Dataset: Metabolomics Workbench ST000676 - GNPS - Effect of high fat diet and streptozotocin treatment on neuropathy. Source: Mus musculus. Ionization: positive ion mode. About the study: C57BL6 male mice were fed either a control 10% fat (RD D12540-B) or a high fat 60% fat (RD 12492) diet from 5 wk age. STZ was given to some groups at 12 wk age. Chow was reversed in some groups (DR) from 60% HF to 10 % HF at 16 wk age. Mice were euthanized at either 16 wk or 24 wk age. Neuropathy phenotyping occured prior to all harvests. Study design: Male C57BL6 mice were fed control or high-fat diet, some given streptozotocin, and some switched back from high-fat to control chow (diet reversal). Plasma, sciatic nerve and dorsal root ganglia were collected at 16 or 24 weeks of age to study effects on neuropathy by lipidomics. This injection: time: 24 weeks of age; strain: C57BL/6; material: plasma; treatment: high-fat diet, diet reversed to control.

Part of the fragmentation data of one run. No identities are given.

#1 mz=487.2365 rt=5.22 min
ProductMz,RA
97.0769,5
147.0198,7
147.1116,2
165.0273,3
225.0630,3
361.0978,8
417.1621,100
427.3557,7
445.3690,7
487.2385,49

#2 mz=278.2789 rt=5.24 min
ProductMz,RA
98.9724,4
121.0266,4
149.0221,100
158.0111,12
205.0832,15
205.0943,7
218.0379,3
236.1715,5
243.1268,3
260.1708,4

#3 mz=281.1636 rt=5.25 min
ProductMz,RA
121.0296,4
122.0316,3
123.0334,3
149.0220,51
150.0252,83
151.0275,100
205.0844,5
206.0889,8
207.0919,18
281.1657,25

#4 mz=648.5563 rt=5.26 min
ProductMz,RA
159.1155,2
319.2410,3
337.2542,11
355.2649,76
373.2740,87
391.2846,100
613.5126,2
631.5364,13
648.5562,50

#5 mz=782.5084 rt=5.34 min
ProductMz,RA
184.0731,3
217.1578,6
219.1738,11
260.1631,4
346.1766,8
564.3433,20
665.4702,2
724.5453,7
764.5629,2
782.5175,100

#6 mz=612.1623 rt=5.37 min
ProductMz,RA
223.0639,24
281.0508,77
297.0807,54
299.0594,9
355.0699,64
371.1011,8
373.0803,10
595.1273,23
595.3528,8
612.1614,100

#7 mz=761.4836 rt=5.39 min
ProductMz,RA
184.0706,20
219.1739,100
314.2799,12
549.4726,9
550.4943,92
578.4798,9
632.3351,36
688.3989,47
703.5643,27
744.4586,34

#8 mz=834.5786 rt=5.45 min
ProductMz,RA
293.2290,2
311.2367,5
313.2729,27
385.2744,4
489.3055,3
561.3090,2
623.5072,4
641.5148,10
649.5156,3
834.5745,100

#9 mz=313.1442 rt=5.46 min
ProductMz,RA
65.0393,3
91.0547,51
121.0315,5
149.0219,100
205.0866,29
239.0721,5
296.1589,4
313.1472,57

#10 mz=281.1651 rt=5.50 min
ProductMz,RA
121.0252,3
122.0307,3
123.0339,4
149.0220,58
150.0252,86
151.0274,100
205.0849,4
206.0862,10
207.0900,20
281.1644,24

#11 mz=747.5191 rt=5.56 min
ProductMz,RA
184.0721,12
301.1400,100
469.3643,59
575.5013,11
689.5555,75
747.5211,62

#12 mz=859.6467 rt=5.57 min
ProductMz,RA
411.9709,3
413.2677,100
469.3666,20
718.4454,2
777.5267,10
801.6093,2

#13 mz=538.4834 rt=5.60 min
ProductMz,RA
88.1117,73
179.1028,5
219.1418,7
247.1730,5
281.0535,8
391.3332,11
409.3409,26
451.3802,67
480.2804,5
538.4784,100

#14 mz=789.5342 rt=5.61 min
ProductMz,RA
184.0730,11
693.4481,3
730.5417,9
731.5463,100
752.5228,20
767.4688,2

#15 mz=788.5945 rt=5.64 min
ProductMz,RA
184.0726,12
730.5415,100
788.5925,36

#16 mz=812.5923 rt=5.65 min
ProductMz,RA
184.0722,11
337.2711,2
339.2873,3
601.5184,16
619.5352,2
626.5197,4
754.5369,100
804.5532,4
812.5854,98

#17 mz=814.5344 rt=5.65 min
ProductMz,RA
184.0727,12
619.4672,3
625.5215,15
631.4637,3
643.4666,3
743.4678,5
755.4664,5
756.5525,100
767.4619,3
802.5388,21

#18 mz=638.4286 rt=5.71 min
ProductMz,RA
88.1123,4
223.0527,3
279.1114,3
335.1758,5
453.1223,7
509.1838,25
565.2469,16
621.3124,100
638.4376,28

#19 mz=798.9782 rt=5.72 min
ProductMz,RA
149.0227,18
184.0740,100
391.2805,52
496.3216,9
778.5286,7
780.5490,15
780.5679,12
781.5698,18
782.5427,14
794.5139,12

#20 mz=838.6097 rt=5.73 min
ProductMz,RA
184.0726,10
780.5564,100
838.6108,22

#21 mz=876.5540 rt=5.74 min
ProductMz,RA
599.5043,1
671.5068,1
693.4863,13
817.4834,12
876.5574,100

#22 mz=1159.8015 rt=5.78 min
ProductMz,RA
184.0716,6
756.5527,100
757.5615,62
758.5715,10
768.0447,5
778.5383,91
779.5380,55
781.5648,8
805.5615,5
1159.8126,53

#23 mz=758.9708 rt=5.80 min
ProductMz,RA
124.9995,3
184.0722,100
185.0758,29
186.0768,12
756.1459,4

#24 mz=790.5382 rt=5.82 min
ProductMz,RA
184.0725,49
601.5186,15
649.5180,14
703.5803,20
719.4678,14
743.4655,14
756.5583,22
757.5601,18
778.5394,100
782.5632,13

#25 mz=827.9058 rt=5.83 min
ProductMz,RA
184.0725,56
644.4774,36
645.4866,38
768.4655,41
769.4829,40
802.5396,100
803.5473,44
806.5707,43
807.5762,49
809.5934,21

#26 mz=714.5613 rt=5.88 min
ProductMz,RA
184.0723,42
542.4943,18
573.4855,82
666.4838,31
703.5766,100
704.5849,3

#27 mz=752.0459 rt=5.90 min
ProductMz,RA
184.0722,38
542.4891,13
595.4749,12
666.4803,23
703.5750,47
704.5804,45
706.5503,11
719.4616,9
725.5598,100
752.0457,33

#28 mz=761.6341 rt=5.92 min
ProductMz,RA
184.0723,25
703.5779,100
744.5637,4
756.5586,4

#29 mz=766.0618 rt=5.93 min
ProductMz,RA
184.0722,44
583.4714,27
666.4847,19
703.5773,79
707.4579,24
725.5662,100
756.5581,29
757.5653,47
758.5482,19
766.0621,36

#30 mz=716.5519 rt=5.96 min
ProductMz,RA
184.0731,31
264.2675,22
506.4906,6
518.4941,26
520.5197,5
523.5131,5
536.5024,39
554.5154,7
575.4941,12
698.5587,100

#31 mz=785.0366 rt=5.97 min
ProductMz,RA
124.9988,4
184.0730,100
185.0759,33
186.0779,11
782.0730,3

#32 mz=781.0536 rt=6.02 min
ProductMz,RA
124.9994,3
184.0726,100
185.0761,5
597.4776,7
721.4709,7
756.5592,5
757.5556,3
778.5346,4
779.5505,5
781.0567,6

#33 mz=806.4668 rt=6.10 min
ProductMz,RA
86.0969,5
124.9990,12
184.0720,100
184.8560,10
184.9645,5
185.0644,10
185.1679,6
496.3406,11
550.3298,6
804.0010,39

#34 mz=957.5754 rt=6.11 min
ProductMz,RA
184.0726,3
214.1213,100
542.3036,3
806.5554,2
806.5702,10
806.5828,2
853.5818,2
957.5809,50

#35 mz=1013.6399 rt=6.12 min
ProductMz,RA
198.1322,6
214.1209,100
219.1666,5
219.1766,4
270.1852,11
770.4655,4
806.5461,8
807.5953,8
957.5333,6
957.5754,30

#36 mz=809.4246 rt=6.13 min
ProductMz,RA
124.9987,4
184.0721,100
185.0752,48
186.0766,33
187.0791,4
806.9990,10

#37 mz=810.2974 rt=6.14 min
ProductMz,RA
184.0724,100
185.0753,41
186.0766,34
187.0800,6
807.9955,5

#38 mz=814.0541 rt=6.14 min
ProductMz,RA
184.0733,47
339.2841,27
342.3099,26
603.5351,50
628.5383,94
629.5352,62
630.5137,43
673.5223,52
806.5723,74
814.0450,100

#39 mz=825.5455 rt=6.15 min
ProductMz,RA
184.0731,1
478.3300,11
550.3293,11
623.5069,4
697.4290,5
785.4365,1
785.4614,2
806.5710,5
807.5702,2
825.5457,100

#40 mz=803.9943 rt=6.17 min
ProductMz,RA
184.0724,48
185.0755,5
621.4874,15
745.4793,16
758.5721,5
782.5682,80
783.5756,100
784.5768,41

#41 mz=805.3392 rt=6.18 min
ProductMz,RA
184.0723,73
621.4860,28
622.4879,86
745.4835,25
746.4803,94
769.4804,18
782.5693,100
783.5778,21
784.5787,27
785.5804,16

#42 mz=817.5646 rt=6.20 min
ProductMz,RA
184.0729,24
185.0757,4
624.5096,3
628.5385,7
758.5770,13
759.5746,100
782.5645,7
783.5742,16
784.5804,15
806.5775,12

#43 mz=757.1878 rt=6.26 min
ProductMz,RA
184.0729,100
185.0770,7
185.1282,2
478.3308,5
616.5481,6

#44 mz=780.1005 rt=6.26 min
ProductMz,RA
184.0727,36
185.0771,4
575.4983,4
597.4863,18
721.4788,22
758.5745,65
759.5760,100
760.5779,52
761.5881,2

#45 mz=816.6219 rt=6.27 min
ProductMz,RA
184.0723,14
758.5742,100
782.5809,2
816.6189,25

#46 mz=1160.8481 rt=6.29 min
ProductMz,RA
184.0733,12
758.5724,67
759.5751,30
780.5466,100
781.5576,48
782.5716,44
783.5787,14
804.5552,49
805.5562,27
1160.8461,39

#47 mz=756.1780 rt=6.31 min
ProductMz,RA
184.0721,100
185.0769,7
615.5378,13

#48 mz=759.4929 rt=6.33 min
ProductMz,RA
86.0970,4
124.9993,10
184.0722,100
184.8561,4
184.9614,6
185.0744,38
496.3403,4
497.3438,5
576.5057,3
757.1547,20

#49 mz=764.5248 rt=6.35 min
ProductMz,RA
579.5365,41
623.5050,100
764.5280,62

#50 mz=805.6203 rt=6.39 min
ProductMz,RA
184.0730,44
185.0756,3
622.4941,5
650.5251,2
746.4848,6
747.5787,8
780.5552,4
784.5876,100
785.5917,89
786.5969,3

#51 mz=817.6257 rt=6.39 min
ProductMz,RA
184.0728,27
185.0746,2
758.5740,7
759.5765,83
784.5859,6
785.5947,5
808.5889,100
809.5919,93
810.5981,4

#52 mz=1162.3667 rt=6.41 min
ProductMz,RA
746.5709,29
758.5667,100
759.5773,43
780.5492,56
781.5762,26
784.5765,61
785.5890,27
786.5623,22
806.5819,26
807.5518,24

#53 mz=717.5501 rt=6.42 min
ProductMz,RA
184.0730,22
575.5092,9
576.5095,100

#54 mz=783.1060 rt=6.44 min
ProductMz,RA
124.9984,3
184.0729,100
185.0747,8
758.5698,5
759.5736,4
780.5521,6
781.0679,3
781.5585,6

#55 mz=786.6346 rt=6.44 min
ProductMz,RA
124.9992,5
184.0723,100
185.0751,54
186.0768,28
784.0864,14

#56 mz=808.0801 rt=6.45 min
ProductMz,RA
124.9999,3
184.0725,100
624.5062,5
748.5006,5
784.5921,4
785.5910,4
806.0063,6
806.5735,4
808.0785,3

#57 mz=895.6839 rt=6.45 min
ProductMz,RA
184.0728,9
579.5414,6
579.5716,2
580.5424,22
785.5764,3
808.5890,100
813.5504,5
836.6318,6
837.6109,5
895.6884,5

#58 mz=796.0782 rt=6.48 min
ProductMz,RA
184.0725,100
623.5034,10
624.5040,6
747.4937,13
748.4990,10
784.5869,85
785.5885,76
786.5906,3
794.0421,3
796.0793,17

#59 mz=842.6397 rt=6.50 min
ProductMz,RA
184.0728,10
784.5872,100
842.6389,25

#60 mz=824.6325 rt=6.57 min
ProductMz,RA
184.0723,15
766.5767,100

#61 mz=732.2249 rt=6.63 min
ProductMz,RA
125.0030,3
184.0727,100
185.0750,14
591.5236,9
714.6047,3
730.2482,2

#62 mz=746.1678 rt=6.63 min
ProductMz,RA
124.9992,3
184.0718,100
185.0757,21
186.0757,4
734.5704,10
735.5624,3
743.2240,2

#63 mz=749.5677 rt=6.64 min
ProductMz,RA
279.2663,4
364.2616,49
365.2654,35
385.2744,79
386.2782,100
508.2827,5
509.2873,9
607.5096,3
608.5138,51
731.5197,9

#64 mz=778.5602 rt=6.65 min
ProductMz,RA
184.0725,5
579.5388,29
598.5554,3
609.5285,2
637.5191,34
760.5935,7
761.5857,5
762.5869,2
774.5944,2
778.5641,100

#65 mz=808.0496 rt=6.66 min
ProductMz,RA
124.9992,2
184.0724,100
185.0721,3
624.5052,4
760.5779,3
782.5588,5
783.5792,2
806.0064,2

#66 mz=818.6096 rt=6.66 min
ProductMz,RA
184.0726,22
760.5873,100
818.6119,99

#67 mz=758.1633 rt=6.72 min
ProductMz,RA
124.9997,2
184.0729,100
185.0755,4
740.6171,3

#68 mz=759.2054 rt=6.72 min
ProductMz,RA
124.9999,4
184.0726,100
185.0740,13

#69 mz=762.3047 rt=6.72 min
ProductMz,RA
86.0972,3
124.9995,7
184.0726,100
185.0753,41
186.0771,18
760.1639,8

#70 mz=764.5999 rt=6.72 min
ProductMz,RA
184.0726,12
185.0757,6
186.0770,6
187.0793,2
579.5361,13
762.1582,1
764.5985,100

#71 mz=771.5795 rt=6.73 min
ProductMz,RA
184.0728,34
185.0769,3
577.5206,4
599.5051,8
723.4901,16
760.5884,100
761.5934,8

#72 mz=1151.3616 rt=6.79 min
ProductMz,RA
184.0723,6
599.5034,2
723.4999,6
760.5888,86
761.5924,11
782.5703,100
783.5786,9
1151.3708,32

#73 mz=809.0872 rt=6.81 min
ProductMz,RA
184.0722,100
603.5418,22
625.5123,69
626.5190,50
749.5123,96
750.5140,58
760.5909,23
783.5640,17
786.6064,50
809.0878,28

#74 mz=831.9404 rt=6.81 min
ProductMz,RA
184.0726,36
185.0745,4
627.5328,5
649.5164,46
773.5086,56
786.6002,9
810.6028,90
811.6048,100
812.6139,14
812.6407,4

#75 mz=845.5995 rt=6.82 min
ProductMz,RA
184.0716,11
786.6047,10
787.6061,100
834.5967,4

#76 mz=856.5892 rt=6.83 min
ProductMz,RA
184.0729,1
651.5327,1
673.5157,11
797.5139,12
798.6027,1
811.6125,1
856.5884,100

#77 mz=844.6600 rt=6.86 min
ProductMz,RA
184.0723,11
786.6030,100
844.6516,27

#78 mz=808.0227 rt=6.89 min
ProductMz,RA
184.0730,40
185.0766,5
603.5366,3
625.5170,13
749.5128,19
786.6018,86
787.6061,100
788.6094,40

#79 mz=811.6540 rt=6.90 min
ProductMz,RA
86.0973,4
124.9994,9
184.0722,100
184.9611,6
185.0748,38
524.3700,4
525.3747,5
809.0198,22

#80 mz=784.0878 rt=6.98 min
ProductMz,RA
184.0718,100
185.0750,7
628.5361,3
724.5049,4
759.5585,3
764.6309,5
774.6019,6
775.6228,3
776.6039,5
780.5585,5

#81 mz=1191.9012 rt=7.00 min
ProductMz,RA
184.0726,13
774.6034,26
775.6170,13
786.6007,100
787.6058,68
788.5952,12
796.5817,22
808.5759,37
809.5876,28
810.5936,44

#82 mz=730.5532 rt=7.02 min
ProductMz,RA
184.0701,16
186.0760,3
313.2636,4
383.2709,7
385.2753,30
550.5602,7
550.5746,3
587.5634,6
588.5628,4
589.5482,100

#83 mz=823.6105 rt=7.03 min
ProductMz,RA
184.0720,15
628.5400,3
651.5369,8
682.5887,6
764.5349,3
775.5281,11
811.6127,3
812.6212,77
813.6298,6
823.6156,100

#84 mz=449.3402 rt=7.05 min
ProductMz,RA
59.0623,58
197.1482,3
367.2409,2
406.3706,14
407.3706,7
407.3880,8
449.3379,100

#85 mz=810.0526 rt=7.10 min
ProductMz,RA
184.0725,100
750.5241,3
784.5746,4
784.6086,4
785.5845,2
790.6392,2
808.0402,4

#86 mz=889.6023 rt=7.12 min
ProductMz,RA
219.1731,44
362.1729,8
524.2713,11
564.3483,6
686.3813,22
742.4404,10
743.4547,16
798.5150,8
799.5166,86
889.6100,100

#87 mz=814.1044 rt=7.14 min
ProductMz,RA
124.9995,3
184.0726,100
185.0754,18
186.0764,2
811.0186,2

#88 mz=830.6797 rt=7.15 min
ProductMz,RA
184.0725,28
534.5244,21
552.5353,12
647.5204,4
771.5404,6
772.6245,100
812.6500,3
813.6102,5
825.6165,8
826.6282,3

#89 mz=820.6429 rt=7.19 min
ProductMz,RA
184.0726,18
762.6036,100
820.6314,87

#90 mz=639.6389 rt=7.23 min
ProductMz,RA
88.1124,27
264.2704,4
282.2736,1
516.5281,2
534.5193,13
552.5284,12
566.2374,2
622.3162,9
622.4022,3
639.6400,100

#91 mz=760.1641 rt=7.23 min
ProductMz,RA
124.9998,2
184.0725,100
185.0749,4
757.2101,2

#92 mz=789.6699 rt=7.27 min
ProductMz,RA
86.0974,4
124.9998,9
184.0729,100
184.9620,5
185.0753,40
524.3723,4
525.3762,5
606.5562,3
787.1093,23

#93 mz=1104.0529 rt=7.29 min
ProductMz,RA
264.2647,9
534.5251,100
552.5409,46
580.5318,6
788.6395,9
789.6312,16
790.6198,15
812.6071,11
813.6133,8
1104.0543,26

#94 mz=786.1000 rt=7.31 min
ProductMz,RA
124.9990,3
184.0729,100
185.0764,3
767.6439,4

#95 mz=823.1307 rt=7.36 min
ProductMz,RA
184.0717,84
650.5832,12
651.5903,15
775.5834,26
810.5982,100
811.6064,94
811.6718,25
812.6124,28
812.6620,29
823.1265,82

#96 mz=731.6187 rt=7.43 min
ProductMz,RA
589.5588,10
590.5608,100

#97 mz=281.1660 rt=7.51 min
ProductMz,RA
121.0279,4
122.0312,3
123.0321,3
149.0225,53
150.0260,77
151.0279,100
205.0857,4
206.0886,7
207.0915,17
281.1649,24

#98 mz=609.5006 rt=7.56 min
ProductMz,RA
59.0622,13
219.1101,7
295.2298,5
309.2396,4
339.2841,5
340.2868,8
355.0710,5
415.0441,4
574.4905,16
609.5042,100

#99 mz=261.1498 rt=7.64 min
ProductMz,RA
88.1073,14
98.9730,100
99.9729,22
140.0052,17
141.0023,35
158.9950,9
160.0030,28
160.0387,19
243.1130,46

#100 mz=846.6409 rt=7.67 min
ProductMz,RA
184.0715,12
663.5670,1
787.5659,3
787.6744,3
788.5967,4
788.6737,46
846.6425,100

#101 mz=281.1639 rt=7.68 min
ProductMz,RA
121.0265,4
122.0325,4
149.0215,73
150.0253,90
151.0274,100
205.0821,5
206.0876,6
207.0909,19
281.1642,22

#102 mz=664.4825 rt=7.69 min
ProductMz,RA
383.1396,3
384.1411,3
439.2036,9
440.2079,15
495.2668,27
496.2698,60
551.3284,19
552.3319,68
607.3887,13
608.3973,100

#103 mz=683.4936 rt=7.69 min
ProductMz,RA
496.2635,3
497.2788,3
498.2699,4
553.3408,5
554.3358,9
609.3885,7
610.4040,17
665.4625,3
666.4658,100
683.4871,18

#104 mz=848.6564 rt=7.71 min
ProductMz,RA
184.0719,13
790.6361,37
848.6583,100

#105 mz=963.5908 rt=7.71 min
ProductMz,RA
301.1389,4
685.4360,100
835.6620,3
859.6672,12
946.7368,3
963.5933,86

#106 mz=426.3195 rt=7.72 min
ProductMz,RA
79.0513,1
104.1153,1
118.9194,1
136.9288,2
162.9445,17
222.0206,5
240.0268,1
264.2595,9
417.3156,16
426.3203,100

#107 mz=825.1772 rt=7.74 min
ProductMz,RA
184.0721,70
652.5962,13
653.6147,6
766.5610,5
776.6035,19
777.5994,20
809.6703,8
813.6840,100
814.6927,70
825.1756,44

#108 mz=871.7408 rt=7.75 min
ProductMz,RA
184.0728,13
813.6894,100
871.7434,18

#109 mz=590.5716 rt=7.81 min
ProductMz,RA
89.0610,2
133.0851,4
151.0942,1
195.1200,11
291.2261,2
377.3171,1
391.3443,1
573.3787,3
573.4216,2
590.5753,100

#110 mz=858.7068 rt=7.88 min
ProductMz,RA
184.0715,7
675.5455,3
678.6352,6
696.6459,13
717.6156,5
755.5794,3
799.5279,6
799.5787,3
800.6573,100
858.7009,34

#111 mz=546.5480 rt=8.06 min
ProductMz,RA
89.0593,4
133.0837,3
151.0945,34
333.2954,4
347.3126,7
428.3459,4
488.4193,6
529.3861,2
529.5084,2
546.5463,100

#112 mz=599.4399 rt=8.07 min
ProductMz,RA
59.0625,5
187.0407,4
231.1002,10
321.2317,1
413.2966,1
453.3345,10
510.4027,14
526.3958,1
543.4014,2
599.4445,100

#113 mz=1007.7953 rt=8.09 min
ProductMz,RA
219.1719,34
220.1755,18
255.1351,31
311.1992,42
312.2034,36
413.2653,27
617.5103,34
822.4963,21
878.5577,56
934.6232,100

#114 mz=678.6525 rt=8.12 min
ProductMz,RA
59.0608,6
563.5437,1
580.5377,16
602.5648,1
602.5930,1
618.1827,1
661.4423,1
661.4534,2
676.5399,1
678.6503,100

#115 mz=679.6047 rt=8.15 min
ProductMz,RA
59.0620,16
60.0645,1
262.2531,2
581.5162,1
581.5386,2
581.5692,1
619.1978,1
620.5883,1
620.6082,1
679.6047,100

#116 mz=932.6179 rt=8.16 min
ProductMz,RA
219.1721,79
255.1386,42
311.1998,27
764.4269,28
820.4796,29
850.6610,26
850.6882,18
872.5640,21
872.6070,26
876.5638,100

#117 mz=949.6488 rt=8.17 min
ProductMz,RA
219.1723,12
255.1362,5
311.2009,5
671.5935,2
764.4288,2
820.4882,7
876.5601,10
889.6448,3
932.6251,9
949.6515,100

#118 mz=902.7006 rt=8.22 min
ProductMz,RA
184.0724,7
719.5971,1
815.6959,29
820.6605,3
842.6453,1
843.5892,2
844.6832,17
867.7062,1
902.6960,100
